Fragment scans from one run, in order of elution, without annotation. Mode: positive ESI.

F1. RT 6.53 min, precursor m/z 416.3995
414.364 51
414.281 38
393.174 42
383.445 42
370.176 36
369.242 44
343.206 37
334.142 34
333.139 100
325.968 49
299.061 41
298.288 87
297.275 51
294.003 64
283.255 38
283.128 53
259.769 56
220.939 47
210.993 62
176.031 53
144.996 51
140.920 41

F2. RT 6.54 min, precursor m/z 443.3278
441.758 18
441.263 100
437.279 7
425.339 19
405.326 10
401.126 10
365.147 11
364.307 12
363.312 20
353.169 14
345.248 16
344.162 15
342.974 9
333.095 17
326.838 10
325.321 12
304.193 13
233.175 17
228.128 11
209.112 16
183.963 6
134.997 12

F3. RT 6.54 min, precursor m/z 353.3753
351.334 68
351.277 92
351.216 82
350.399 60
335.216 88
331.296 74
324.320 88
313.288 48
306.192 64
295.154 86
287.960 92
275.862 84
263.067 68
257.883 56
243.172 100
225.204 76
225.063 62
207.071 82
198.141 82
120.090 84
93.080 68
85.907 62

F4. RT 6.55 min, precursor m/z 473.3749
471.352 51
471.303 47
470.264 43
441.271 100
417.240 62
407.163 53
403.122 48
390.004 52
350.027 43
337.238 41
302.751 50
271.205 45
270.972 45
267.069 38
261.076 43
245.960 40
245.000 55
218.120 45
215.086 47
213.109 38
165.058 45
118.997 73

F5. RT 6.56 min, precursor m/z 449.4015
419.185 62
411.362 49
407.199 81
401.174 58
394.170 75
383.157 72
365.155 47
323.239 79
292.898 45
277.212 62
270.340 55
263.141 89
261.955 53
259.243 74
257.245 70
256.196 47
254.161 51
204.964 83
164.915 49
155.099 100
154.092 81
133.085 64

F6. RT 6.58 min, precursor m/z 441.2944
439.263 84
439.179 41
423.310 56
412.339 72
410.188 41
398.225 49
386.178 41
373.222 41
371.162 63
363.312 80
340.318 43
318.345 62
313.105 48
312.222 54
308.918 51
283.269 100
283.054 48
241.125 59
216.117 46
163.016 45
121.069 60
100.902 74

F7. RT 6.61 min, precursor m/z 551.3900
549.508 94
549.347 65
520.298 70
505.457 73
480.272 58
474.348 58
473.350 64
467.182 64
465.253 55
428.851 60
374.315 74
303.128 57
291.167 82
283.268 62
259.108 100
249.141 57
232.119 56
199.091 60
157.045 58
153.147 56
127.035 61
125.055 53

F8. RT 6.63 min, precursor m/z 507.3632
505.300 100
483.224 74
468.814 65
468.211 63
463.662 61
449.823 95
439.174 61
421.199 86
409.209 96
394.058 61
368.932 89
353.288 77
349.123 61
345.821 86
323.185 95
301.212 79
291.221 61
232.125 77
175.148 70
172.064 82
161.136 70
157.067 60

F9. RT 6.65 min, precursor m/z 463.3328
461.284 59
458.223 45
457.967 48
437.058 75
431.224 53
430.229 46
428.719 61
424.774 100
424.264 46
415.753 66
415.270 52
392.204 53
378.190 51
334.131 47
333.149 53
329.689 61
279.197 49
268.948 46
262.296 49
248.140 54
142.056 47
135.002 48

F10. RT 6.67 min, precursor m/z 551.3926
549.489 65
547.280 100
546.303 83
546.173 90
537.188 90
534.658 84
527.307 67
519.322 64
513.277 94
448.789 61
393.845 71
363.339 72
332.950 70
311.712 59
291.758 75
287.135 84
250.881 61
208.000 62
201.070 78
200.103 85
199.125 67
127.075 65

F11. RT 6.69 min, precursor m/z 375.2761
373.344 100
373.284 98
373.238 42
372.346 85
360.371 65
353.083 89
344.967 24
312.063 49
270.281 82
266.214 75
174.898 67
170.202 73
169.189 96
138.139 71
95.086 55

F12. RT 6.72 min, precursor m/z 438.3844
420.747 96
418.195 65
415.700 59
400.198 92
399.772 39
396.159 94
379.159 71
377.985 96
373.403 98
357.234 65
315.182 100
303.961 78
302.924 59
286.938 41
280.265 84
253.875 59
251.014 45
214.121 82
149.132 90
121.064 96
95.084 41

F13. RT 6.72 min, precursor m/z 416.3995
414.273 48
413.322 41
402.730 42
399.223 40
378.791 52
376.972 34
369.816 40
345.159 41
331.999 37
312.739 36
311.292 65
306.722 45
289.079 42
264.094 34
242.136 43
241.060 58
183.022 58
175.868 47
144.979 55
133.112 46
132.102 100
114.095 45

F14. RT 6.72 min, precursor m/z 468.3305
466.783 63
466.318 60
451.843 69
451.327 58
446.941 71
428.308 71
427.283 53
421.155 55
359.012 82
356.964 56
271.979 60
267.166 66
261.945 66
251.200 79
245.957 56
238.100 100
234.880 69
227.936 90
211.062 55
198.780 55
145.101 61
98.983 53

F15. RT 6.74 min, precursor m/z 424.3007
422.245 52
421.293 43
403.261 42
399.262 68
399.175 52
398.654 55
391.325 37
385.947 40
385.173 45
367.214 49
362.997 37
340.215 68
337.756 58
324.324 100
322.849 44
322.302 42
312.295 49
309.278 45
289.902 50
199.130 55
157.013 62
153.090 60

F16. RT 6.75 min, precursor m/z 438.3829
436.305 64
432.225 29
404.680 33
402.258 76
401.097 65
396.127 69
363.259 73
321.228 60
315.179 76
315.048 60
304.245 76
286.978 58
273.099 69
272.947 69
233.157 33
233.066 85
227.044 55
217.127 80
189.021 75
132.102 100
107.048 80
103.052 31

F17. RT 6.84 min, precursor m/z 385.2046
383.374 43
383.321 87
383.245 88
383.160 29
382.346 38
382.218 49
368.183 69
364.154 49
342.218 57
328.942 47
324.327 65
319.137 54
315.186 100
303.818 43
296.786 65
237.072 56
235.179 46
223.064 65
206.985 51
164.034 74
153.936 71
130.920 56

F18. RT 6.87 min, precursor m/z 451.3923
449.307 29
449.253 33
433.238 40
409.221 33
385.182 43
383.175 100
347.158 39
342.189 28
339.213 33
323.238 34
284.172 33
281.252 29
257.251 41
245.155 31
239.138 45
233.065 40
183.092 39
177.111 32
176.975 31
169.194 53
133.088 59
132.986 35

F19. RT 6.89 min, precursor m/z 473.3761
471.329 71
471.281 84
470.385 64
469.300 51
457.196 52
448.266 62
427.105 57
414.276 54
411.337 73
408.054 76
406.937 57
385.184 79
384.134 49
383.175 48
377.215 56
376.659 67
358.163 100
303.066 54
293.201 56
284.056 48
245.139 60
133.085 64

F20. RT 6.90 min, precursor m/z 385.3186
383.238 6
383.184 100
378.043 6
372.984 6
368.367 6
363.255 6
344.187 7
343.210 6
333.193 5
321.317 5
297.178 7
289.194 5
277.212 5
272.097 5
271.726 7
258.734 5
248.858 5
217.245 5
167.846 6
162.803 6
150.032 5
140.068 6

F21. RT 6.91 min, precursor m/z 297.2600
295.297 64
295.147 54
262.160 66
257.250 64
253.238 100
252.077 70
239.237 76
236.995 92
194.888 76
183.170 84
150.132 78
133.101 86
109.100 40

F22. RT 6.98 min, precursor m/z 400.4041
395.874 17
394.971 11
383.312 11
381.235 10
365.961 14
363.923 10
358.933 11
351.768 9
339.261 46
332.206 13
325.310 18
312.300 27
311.294 100
297.185 13
285.924 12
283.041 20
281.186 12
275.102 11
265.947 12
249.858 17
201.160 12
139.076 15

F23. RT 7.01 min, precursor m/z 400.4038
388.971 16
358.228 12
345.344 12
344.756 15
340.222 14
339.346 20
339.270 12
339.236 12
333.139 16
317.033 19
315.663 17
312.299 30
311.294 100
283.265 12
262.918 16
231.080 20
223.868 13
197.832 20
185.020 16
163.151 12
99.044 18
93.053 14

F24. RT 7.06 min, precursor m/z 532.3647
529.311 59
529.269 58
516.383 44
513.263 59
498.244 64
484.275 62
472.146 78
427.315 62
427.019 56
408.171 44
406.400 47
400.181 62
327.302 59
320.187 80
311.318 56
311.292 52
276.874 53
242.926 52
228.134 59
223.945 78
204.106 100
177.105 52

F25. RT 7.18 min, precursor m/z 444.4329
442.672 20
442.404 19
442.293 21
441.752 30
436.289 24
428.365 22
366.650 24
324.697 28
311.292 100
267.159 19
264.871 22
255.046 16
229.193 22
221.249 32
217.101 31
214.954 22
208.859 24
200.148 22
189.042 32
133.096 29
123.122 16
97.101 34

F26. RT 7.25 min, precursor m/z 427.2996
427.297 42
425.376 18
425.277 20
421.424 17
416.276 25
411.309 17
407.323 18
373.822 19
357.193 22
349.316 16
348.315 31
347.310 100
343.726 18
336.171 20
280.062 17
214.257 23
185.085 20
152.082 18
151.098 92
139.140 25
133.087 21
114.847 23

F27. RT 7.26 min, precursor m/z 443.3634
441.823 58
441.758 62
441.672 57
441.337 58
422.201 64
415.298 64
395.233 68
388.026 71
375.201 62
369.265 56
342.082 51
339.250 60
313.295 46
311.297 100
311.259 49
267.097 60
266.951 54
242.914 69
195.794 56
173.071 68
159.117 79
99.957 61

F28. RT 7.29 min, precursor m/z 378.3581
376.455 46
375.190 41
364.383 86
357.220 54
351.067 66
342.937 93
335.049 59
311.249 59
310.361 93
295.797 64
264.939 73
248.758 29
193.097 100
191.018 80
135.009 79

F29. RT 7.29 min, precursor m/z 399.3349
397.468 12
397.325 61
397.194 67
396.013 32
394.482 43
383.328 50
381.343 58
371.364 60
358.153 51
312.197 56
311.300 100
310.312 49
301.869 29
283.262 47
274.901 61
271.238 65
266.087 28
253.077 62
116.072 79

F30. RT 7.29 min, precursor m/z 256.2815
254.164 23
226.146 9
213.917 25
211.164 100
185.126 7
153.825 30
148.166 31
138.966 28
135.097 25
129.927 49
117.093 26
99.090 10
99.022 45

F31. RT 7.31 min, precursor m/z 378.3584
376.324 45
355.199 100
351.279 96
341.086 88
326.755 74
320.066 84
318.232 78
311.245 59
308.222 65
289.086 47
289.062 55
282.108 41
277.869 74
260.093 92
227.116 100
222.147 76
216.228 39
215.813 96
202.138 74
163.095 69
157.008 90
134.028 47

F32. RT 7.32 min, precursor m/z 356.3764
354.312 15
339.344 44
338.340 100
336.774 8
331.289 8
322.321 8
321.309 17
315.303 10
313.292 8
311.284 8
309.111 10
303.305 14
289.215 10
282.275 8
236.836 9
207.077 9
199.193 8
176.201 8
158.964 9
156.141 9
142.132 7
118.005 9

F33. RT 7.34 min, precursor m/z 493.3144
491.135 6
450.287 8
417.129 7
415.324 7
414.326 28
414.054 8
413.440 7
413.328 100
370.225 7
366.963 7
364.113 7
353.300 9
347.696 6
327.223 8
313.302 7
267.771 9
257.247 9
250.809 11
208.851 8
196.941 8
144.077 8
133.087 8

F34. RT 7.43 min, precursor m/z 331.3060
329.088 14
315.288 23
314.274 23
313.271 100
267.253 15
257.248 19
240.240 17
239.237 80
221.232 14
215.071 14
169.202 14
151.092 12
144.022 13
139.145 14
137.138 27
125.135 12
123.118 14
114.142 14
111.119 12
110.106 18
109.100 13
95.084 22

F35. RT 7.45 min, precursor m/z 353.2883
351.294 20
339.338 37
336.237 41
333.251 47
331.289 82
327.338 56
323.214 51
319.276 50
319.109 52
313.288 92
313.168 100
311.269 17
311.192 30
293.048 32
287.197 43
185.050 32
184.076 42
146.129 53
113.885 47

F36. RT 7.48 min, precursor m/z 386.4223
384.798 100
384.193 52
383.300 55
371.225 50
369.395 55
368.403 77
368.387 47
368.378 62
361.777 52
356.915 34
356.847 39
350.224 77
344.726 78
338.375 50
338.342 55
331.879 77
275.895 50
259.227 53
227.041 45
205.023 66
133.076 47
122.095 88

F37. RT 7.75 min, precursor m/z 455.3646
453.328 48
453.278 63
439.387 36
439.316 59
434.312 80
430.241 86
423.292 81
389.171 58
386.952 61
382.424 25
360.216 19
357.159 61
314.232 42
312.936 59
310.946 52
304.186 100
198.129 77
121.101 63

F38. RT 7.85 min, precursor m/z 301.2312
299.157 19
259.256 14
258.894 8
258.248 100
257.250 28
245.894 18
242.908 10
241.879 14
240.238 15
238.219 9
237.210 13
167.169 18
162.909 21
119.101 16
109.102 11
107.085 16
97.093 16

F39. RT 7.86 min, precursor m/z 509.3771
507.329 32
507.280 47
507.212 39
507.118 32
489.311 26
468.797 34
467.344 27
461.714 29
443.221 26
435.333 26
339.269 31
319.283 31
308.886 41
275.267 29
266.155 29
263.163 35
257.251 100
257.187 31
239.235 35
206.084 28
164.151 29
161.134 24

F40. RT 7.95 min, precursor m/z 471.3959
469.379 56
469.258 37
468.521 31
465.227 39
460.270 70
455.386 37
438.262 46
435.118 74
430.365 37
393.115 15
383.168 57
380.877 94
336.166 9
323.318 83
321.210 59
300.915 28
285.221 83
281.056 85
270.979 67
243.085 72
187.094 20
155.101 100

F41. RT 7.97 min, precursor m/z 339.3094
337.092 31
334.008 59
304.259 74
285.282 87
270.985 67
257.142 70
251.800 41
183.031 43
171.006 100
156.975 87
117.936 83

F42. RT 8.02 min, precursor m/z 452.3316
449.316 29
449.249 21
441.789 34
441.304 34
431.369 26
416.280 19
414.946 18
396.274 28
383.297 24
382.362 24
382.297 39
381.295 100
377.227 25
375.270 20
351.238 22
326.294 24
315.013 28
313.298 22
262.199 16
261.192 20
247.069 26
145.104 31

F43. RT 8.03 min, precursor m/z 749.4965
747.777 24
747.485 43
741.798 25
734.374 26
732.666 24
728.696 26
728.438 25
722.932 27
718.941 32
716.954 38
716.436 36
715.958 55
715.442 100
713.402 29
704.664 22
701.867 24
700.818 30
690.441 25
548.361 24
545.339 34
327.228 32
294.091 23

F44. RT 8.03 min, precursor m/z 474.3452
472.365 75
472.324 77
471.364 100
471.323 56
465.751 38
456.397 48
455.947 48
455.377 83
452.266 48
437.291 51
436.293 38
406.944 33
318.384 51
314.261 44
313.272 77
283.218 37
270.998 44
268.961 53
265.957 38
250.056 36
233.105 45
192.075 35

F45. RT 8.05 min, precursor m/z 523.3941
521.583 59
521.427 65
521.335 74
520.400 91
507.401 38
472.891 38
458.202 42
456.248 50
436.247 78
429.428 44
389.234 72
384.818 37
381.294 100
365.268 38
359.095 67
339.289 56
311.297 49
283.168 58
195.934 47
189.037 53
162.907 40
159.825 44

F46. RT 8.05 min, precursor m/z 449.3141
449.317 16
447.342 12
447.304 29
447.100 19
426.103 11
404.288 23
403.273 38
383.302 12
382.388 22
382.301 61
381.295 100
353.277 14
340.211 18
329.238 18
325.167 18
315.214 17
313.203 17
274.987 15
255.918 13
245.059 15
231.991 22
170.081 19

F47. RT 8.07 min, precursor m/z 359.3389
342.314 42
341.304 100
329.758 25
286.286 27
285.276 25
268.271 26
267.266 73
253.251 24
199.161 21
199.049 23
198.864 18
167.174 20
165.157 21
153.156 22
137.135 29
135.006 23
127.145 18
123.113 23
111.114 23
95.086 22
91.060 25
77.023 23

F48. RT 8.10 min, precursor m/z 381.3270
379.332 75
379.201 77
378.686 29
376.123 46
332.003 83
316.218 60
315.221 63
315.011 71
312.788 35
311.171 65
243.945 92
242.982 79
226.005 75
201.163 75
186.123 65
156.868 100

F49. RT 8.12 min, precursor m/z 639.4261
637.903 48
637.652 22
637.386 22
631.221 27
630.686 43
621.498 20
615.036 31
606.875 21
606.388 38
605.891 100
605.385 71
530.507 24
424.986 32
391.200 25
370.923 21
317.164 21
240.131 25
236.922 21
233.081 20
162.065 22
144.075 24
84.069 21

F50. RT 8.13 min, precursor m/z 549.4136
547.826 79
547.359 98
547.318 60
546.387 55
546.336 94
518.307 95
504.232 73
483.229 52
446.280 60
411.931 55
399.271 58
381.293 63
377.224 61
364.881 55
362.918 56
361.187 55
353.300 48
311.285 69
251.184 100
191.109 71
179.982 65
98.988 68

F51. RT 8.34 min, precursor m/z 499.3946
497.218 54
496.821 75
480.319 78
455.364 49
426.427 47
420.366 63
419.385 51
382.272 54
362.932 64
340.281 51
317.710 50
244.850 63
240.247 56
226.949 100
226.861 47
218.131 64
177.115 58
158.966 54
156.945 72
149.095 47
136.130 50
135.002 50

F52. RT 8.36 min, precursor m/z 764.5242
762.954 11
761.463 20
761.429 15
760.460 16
752.381 10
746.008 10
744.140 10
743.852 17
737.288 12
736.618 11
732.488 18
731.971 11
731.486 57
731.211 13
730.985 51
730.476 100
708.943 11
708.450 17
707.053 12
686.461 10
369.264 10
184.887 11

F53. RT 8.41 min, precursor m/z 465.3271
463.776 58
463.305 100
463.273 85
463.223 39
463.181 49
460.811 45
426.232 35
425.243 45
423.324 41
423.263 44
384.055 35
382.224 44
374.078 59
329.240 45
322.351 33
303.151 32
296.203 30
273.091 36
247.228 28
189.088 45
135.001 30
132.993 50

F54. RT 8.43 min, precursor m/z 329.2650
327.171 73
303.284 70
290.159 59
289.149 74
286.286 94
285.276 59
268.271 100
251.982 38
250.291 21
221.764 61
192.193 62
187.170 45
131.104 26
123.082 12
81.042 42

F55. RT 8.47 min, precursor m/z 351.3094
349.290 5
349.181 100
348.899 9
344.131 25
331.302 48
323.224 34
313.298 29
305.690 24
295.273 19
283.064 11
266.866 40
265.088 27
260.009 21
218.170 33
124.073 15

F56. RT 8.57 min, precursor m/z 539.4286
537.390 55
531.014 45
528.184 66
518.333 49
510.345 55
503.851 59
500.876 71
500.381 57
497.235 57
471.540 54
468.903 51
443.169 46
425.732 60
413.280 48
383.144 49
357.828 45
294.746 54
270.988 100
264.938 63
219.140 50
168.982 44
158.963 52

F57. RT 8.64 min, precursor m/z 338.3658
322.317 69
321.317 100
320.318 33
319.300 32
303.300 73
299.811 31
270.994 47
251.240 37
227.221 38
226.224 42
209.204 32
207.211 41
200.957 36
198.897 39
158.958 36
135.003 67
128.107 39
125.131 36
114.103 32
97.100 38
95.879 45
93.074 44

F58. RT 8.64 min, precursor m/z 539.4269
537.403 66
508.216 68
502.463 68
480.266 58
468.240 69
445.855 82
404.896 60
384.977 63
374.179 87
369.035 85
336.922 100
322.838 56
314.285 64
272.257 63
267.246 74
226.944 73
198.109 71
169.047 77
158.958 60
153.090 61
137.980 68
135.003 58

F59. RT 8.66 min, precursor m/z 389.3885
387.237 30
331.186 19
314.302 25
313.309 75
311.230 35
279.157 29
256.277 10
255.270 95
200.184 21
198.017 18
197.228 28
196.867 34
186.900 29
167.035 32
155.177 25
149.022 100
127.147 29
125.128 30
117.101 31
117.081 20
113.138 25
97.106 29

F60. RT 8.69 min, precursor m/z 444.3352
442.767 70
441.771 72
441.366 54
441.329 65
429.333 59
425.379 91
407.226 100
395.817 91
385.176 69
377.292 57
374.923 44
369.302 65
331.886 85
309.890 67
275.100 83
255.195 74
248.074 81
242.932 57
226.948 89

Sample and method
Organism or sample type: Homo sapiens
Mass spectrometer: maXis
Study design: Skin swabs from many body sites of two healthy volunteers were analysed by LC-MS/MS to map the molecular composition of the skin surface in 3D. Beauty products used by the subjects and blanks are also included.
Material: skin swab
Method: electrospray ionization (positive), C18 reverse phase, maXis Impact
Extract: ethanol-water (1:1)
Clinical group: healthy
Study: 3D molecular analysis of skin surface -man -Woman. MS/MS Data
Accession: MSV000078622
